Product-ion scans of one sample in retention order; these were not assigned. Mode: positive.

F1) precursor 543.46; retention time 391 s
M/Z	55.91	103.94	146.75	185.78	307.11	330.10	338.74	394.85	408.64	482.59	484.48	485.48	486.49	538.10
RA	106	598	169	121	130	113	124	165	115	113	999	238	189	113

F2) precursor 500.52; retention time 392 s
M/Z	59.24	103.94	104.94	120.87	138.79	174.83	226.59	243.74	289.19	370.58	431.01	442.54	444.55	497.58
RA	138	328	145	133	238	157	138	136	136	188	140	162	999	150

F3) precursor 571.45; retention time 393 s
M/Z	86.92	98.60	103.94	108.85	124.74	144.87	183.78	184.78	282.58	292.70	296.78	323.64	350.32	510.46
RA	114	90	249	96	96	96	999	204	96	133	105	103	90	88

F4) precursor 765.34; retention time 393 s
M/Z	64.88	103.94	104.08	169.23	175.74	183.78	402.62	420.55	430.19	579.59	638.67	761.31	765.31	765.35
RA	103	101	85	84	95	999	89	196	84	120	85	91	129	161

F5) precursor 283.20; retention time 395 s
M/Z	83.71	92.03	103.94	129.31	134.83	151.29	166.28	179.82	183.78	195.70	201.74	229.74	266.22	267.53
RA	543	554	543	521	543	640	999	640	597	716	564	597	521	564

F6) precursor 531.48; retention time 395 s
M/Z	103.94	195.75	196.71	221.12	290.42	290.49	326.77	402.56	428.56	443.63	470.52	472.50	473.50	531.53
RA	468	432	495	630	477	468	720	549	558	504	810	999	558	639

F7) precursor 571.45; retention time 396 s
M/Z	92.61	103.94	157.02	183.78	184.78	234.73	252.60	292.70	376.65	392.22	408.18	510.47	528.38	553.48
RA	209	594	213	999	233	209	205	550	209	241	205	301	209	289

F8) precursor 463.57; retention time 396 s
M/Z	64.11	86.43	91.20	138.92	139.82	159.23	195.75	257.64	326.76	340.63	348.83	364.55	370.29	463.55
RA	462	388	446	396	462	405	908	396	999	413	462	405	454	520

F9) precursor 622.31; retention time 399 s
M/Z	48.47	276.72	282.56	292.71	382.55	388.49	395.64	451.53	469.30	470.59	566.44	618.42	619.44	622.30
RA	437	428	999	500	446	410	428	401	455	500	455	401	428	856

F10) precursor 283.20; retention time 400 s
M/Z	104.90	109.93	110.94	148.29	152.71	154.69	166.28	186.60	210.62	238.63	253.64	260.25	267.87	282.87
RA	476	419	419	466	419	504	485	428	599	485	542	599	999	466

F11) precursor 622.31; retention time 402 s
M/Z	52.24	97.08	148.86	171.64	226.58	282.56	321.54	394.62	436.89	460.52	495.96	555.46	618.31	622.30
RA	336	328	378	336	336	999	350	371	336	336	342	357	392	528

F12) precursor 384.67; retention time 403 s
M/Z	118.89	130.79	138.91	147.30	148.86	237.63	289.62	297.42	312.56	319.57	322.54	323.80	328.50	384.68
RA	333	360	313	333	346	346	293	366	353	286	286	300	293	999

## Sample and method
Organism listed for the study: Bryozoans and Tunicates
Instrument: maXis
Preparation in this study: Extracted with ethyl acetate and methanol; UPLC-MS/MS on a Bruker maXis qTOF.
Study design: Benthic interaction samples (mostly bryozoans and tunicates) were collected from ARMS plates in Moorea.
Setting: ARMS plates, Moorea, Pacific Ocean
Method: UPLC-MS/MS qTOF maXis
Extract: ethyl acetate and methanol
Data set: Moorea Interactions 2014 UPLC-MS/MS qTOF Maxis
MassIVE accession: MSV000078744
